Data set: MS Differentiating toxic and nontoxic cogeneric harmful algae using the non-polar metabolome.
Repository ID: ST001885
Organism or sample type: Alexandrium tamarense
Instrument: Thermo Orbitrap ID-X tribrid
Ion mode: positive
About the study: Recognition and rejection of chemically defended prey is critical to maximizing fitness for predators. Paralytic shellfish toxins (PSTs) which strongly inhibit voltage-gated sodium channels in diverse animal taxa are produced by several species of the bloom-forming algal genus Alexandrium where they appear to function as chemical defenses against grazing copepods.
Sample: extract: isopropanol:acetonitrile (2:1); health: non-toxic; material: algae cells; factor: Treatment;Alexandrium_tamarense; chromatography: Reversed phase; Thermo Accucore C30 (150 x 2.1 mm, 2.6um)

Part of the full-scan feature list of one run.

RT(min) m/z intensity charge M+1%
6.69 885.671 2.3e6 - -
6.69 1120.769 1.4e6 1 74
6.69 806.687 1.3e6 1 71
6.69 990.755 7.5e5 - -
6.69 948.729 6.5e5 1 72
6.69 974.781 5.6e5 1 60
6.69 918.660 4.9e5 1 75
6.69 900.708 4.4e5 1 62
6.69 842.629 3.8e5 1 61
6.70 906.260 3.3e6 1 74
6.70 894.661 2.7e6 1 64
6.70 966.755 2.3e6 1 72
6.70 976.739 1.5e6 1 68
6.70 911.617 1.2e6 - -
6.70 991.758 7.5e5 - -
6.70 933.672 5.4e5 1 42
6.70 908.734 4.6e5 - -
6.71 856.645 2.3e6 1 57
6.71 954.718 5.3e5 1 56
6.71 994.723 4.0e5 - -
6.72 782.645 1.8e6 1 61
6.72 806.630 1.0e6 1 64
6.72 1309.917 5.6e5 - -
6.72 830.667 4.1e5 - -
6.73 1289.864 2.2e6 1 68
6.73 1138.834 9.3e5 1 69
6.73 920.619 5.2e5 - -
6.73 664.588 3.7e5 - -
6.74 593.598 3.6e6 1 38
6.74 1824.450 2.5e6 1 127
6.74 694.719 1.6e6 1 35
6.74 1799.290 1.5e6 1 72
6.74 1272.838 1.1e6 1 75
6.74 935.211 8.0e5 - -
6.74 1192.881 5.8e5 - -
6.74 904.940 4.9e5 - -
6.74 883.722 4.5e5 - -
6.74 872.698 4.1e5 - -
6.74 905.928 4.1e5 - -
6.75 936.786 2.8e6 1 65
6.75 950.802 2.0e6 1 60
6.75 680.703 1.7e6 1 64
6.75 1761.403 1.6e6 1 125
6.75 1777.355 1.2e6 1 116
6.75 1002.698 5.5e5 1 79
6.75 1549.058 4.2e5 1 125
6.75 812.698 3.2e6 1 47
6.75 1118.787 2.7e6 1 59
6.75 892.724 1.5e6 1 62
6.75 1022.754 9.0e5 1 57
6.75 1048.822 4.8e5 - -
6.76 1382.929 2.5e6 1 88
6.76 1150.886 1.3e6 1 73
6.76 1218.861 6.4e5 1 69
6.76 976.817 5.1e5 - -
6.77 1749.295 8.0e5 - -
6.77 1803.263 8.0e5 1 50
6.77 962.802 7.9e5 1 60
6.77 1747.287 7.8e5 - -
6.77 938.723 6.9e5 1 69
6.77 1246.849 6.0e5 - -
6.77 1099.742 5.6e5 - -
6.78 714.603 3.0e6 1 55
6.78 870.661 2.0e6 1 68
6.78 1797.304 1.5e6 1 174
6.78 834.713 1.0e6 1 58
6.78 878.688 9.0e5 - -
6.78 834.652 8.0e5 - -
6.78 1120.802 8.0e5 1 73
6.78 1827.371 7.9e5 1 135
6.78 844.645 7.6e5 1 69
6.78 804.672 7.1e5 - -
6.78 805.675 6.4e5 - -
6.78 1551.072 4.8e5 1 92
6.78 372.319 4.7e5 - -
6.78 1118.828 3.8e5 - -
6.78 880.724 3.8e5 - -
6.78 914.635 3.7e5 - -
6.79 1847.319 3.4e6 1 140
6.79 978.755 1.7e6 1 93
6.79 881.707 1.1e6 - -
6.79 1852.275 7.4e5 1 169
6.79 1518.420 5.7e5 1 118
6.79 1332.913 5.6e5 1 107
6.79 950.781 4.8e5 - -
6.79 1005.620 3.8e5 - -
6.80 936.689 3.4e6 1 17
6.80 918.740 2.0e6 1 62
6.80 988.739 1.6e6 1 74
6.80 992.770 9.9e5 1 66
6.80 901.732 9.3e5 - -
6.80 173.449 9.0e5 - -
6.80 900.729 7.9e5 - -
6.80 953.605 5.7e5 - -
6.80 1516.421 5.6e5 - -
6.80 917.725 4.8e5 - -
6.80 648.462 4.5e5 - -
6.80 609.666 3.7e5 - -
6.81 944.755 3.6e6 1 62
6.81 858.661 2.9e6 1 56
6.81 915.748 2.9e6 1 33
6.81 854.745 2.5e6 1 47
6.81 959.687 2.3e6 1 86
6.81 1014.833 2.2e6 1 46
6.81 508.545 2.0e6 1 46
6.81 856.703 1.7e6 1 34
6.81 906.719 1.6e6 - -
6.81 371.316 1.5e6 - -
6.81 988.818 1.4e6 1 53
6.81 1028.849 1.1e6 1 83
6.81 974.723 9.6e5 1 59
6.81 1192.933 9.3e5 1 102
6.81 647.459 6.2e5 - -
6.81 1061.835 5.2e5 - -
6.81 1371.032 4.9e5 1 100
6.81 848.698 4.7e5 - -
6.81 898.714 4.5e5 - -
6.81 976.797 4.4e5 - -
6.82 914.745 2.8e6 - -
6.82 880.703 1.6e6 - -
6.82 847.646 1.4e6 1 64
6.82 917.579 1.4e6 1 77
6.82 913.632 7.9e5 - -
6.82 595.650 6.0e5 - -
6.82 1229.899 5.2e5 - -
6.82 740.640 4.3e5 - -
6.82 973.703 3.8e5 - -
6.83 1170.818 3.6e6 1 66
6.83 1149.758 3.0e6 1 78
6.83 950.744 2.5e6 1 68
6.83 1064.849 1.8e6 1 76
6.83 1000.796 6.7e5 1 51
6.83 910.744 4.5e5 - -
6.83 580.538 4.2e5 - -
6.83 680.480 4.1e5 - -
6.84 994.771 3.1e6 1 69
6.84 1216.065 2.4e6 1 79
6.84 619.527 2.2e6 1 42
6.84 907.722 1.3e6 1 69
6.84 1078.864 1.1e6 1 74
6.84 832.703 7.2e5 1 43
6.84 1535.174 6.8e5 - -
6.84 927.748 4.5e5 - -
6.84 891.527 4.1e5 - -
6.84 1012.781 3.9e5 - -
6.85 1211.110 9.3e5 1 77
6.85 1487.174 6.5e5 1 45
6.85 766.635 6.5e5 - -
6.86 1070.787 3.0e6 1 65
6.86 537.572 2.7e6 1 47
6.86 624.677 1.7e6 1 44
6.86 1000.760 1.7e6 1 81
6.86 1007.289 1.6e6 1 98
6.86 896.677 1.5e6 1 58
6.86 908.734 1.4e6 1 51
6.86 638.692 1.1e6 1 44
6.86 940.739 1.1e6 1 62
6.86 1176.902 7.9e5 1 87
6.86 1008.309 6.1e5 - -
6.86 716.640 3.7e5 - -
6.86 872.677 1.5e6 1 52
6.86 1536.185 6.1e5 1 76
6.87 1122.785 3.3e6 1 63
6.87 1801.334 1.5e6 1 112
6.87 1196.834 1.3e6 1 88
6.87 750.559 8.3e5 - -
6.87 976.739 6.3e5 1 85
6.87 1856.305 6.1e5 1 128
6.87 942.657 5.8e5 - -
6.87 956.625 4.7e5 - -
6.87 1026.776 3.9e5 - -
6.88 1851.350 1.9e6 1 121
6.88 1308.913 1.8e6 1 71
6.88 990.755 1.2e6 1 71
6.89 1749.303 2.4e6 1 111
6.89 850.713 2.0e6 1 62
6.89 1146.817 1.9e6 1 80
6.89 962.706 1.5e6 1 33
6.89 946.692 1.1e6 1 81
6.89 173.448 9.7e5 - -
6.89 889.711 9.2e5 - -
6.89 1754.258 9.1e5 1 99
6.89 1699.288 7.4e5 1 116
6.89 570.546 6.3e5 1 43
6.89 959.753 6.1e5 - -
6.89 961.768 6.1e5 1 88
6.89 875.696 5.2e5 - -
6.89 900.765 4.7e5 1 89
6.89 876.729 4.6e5 - -
6.89 1178.866 4.6e5 1 71
6.90 882.719 2.4e6 1 65
6.90 820.646 2.4e6 1 75
6.90 1096.802 1.7e6 1 79
6.90 1022.754 1.5e6 1 66
6.90 928.739 1.5e6 1 45
6.90 1647.256 1.1e6 1 122
6.90 846.661 1.1e6 1 51
6.90 1002.812 1.1e6 - -
6.90 1653.215 9.4e5 - -
6.90 890.687 6.9e5 1 58
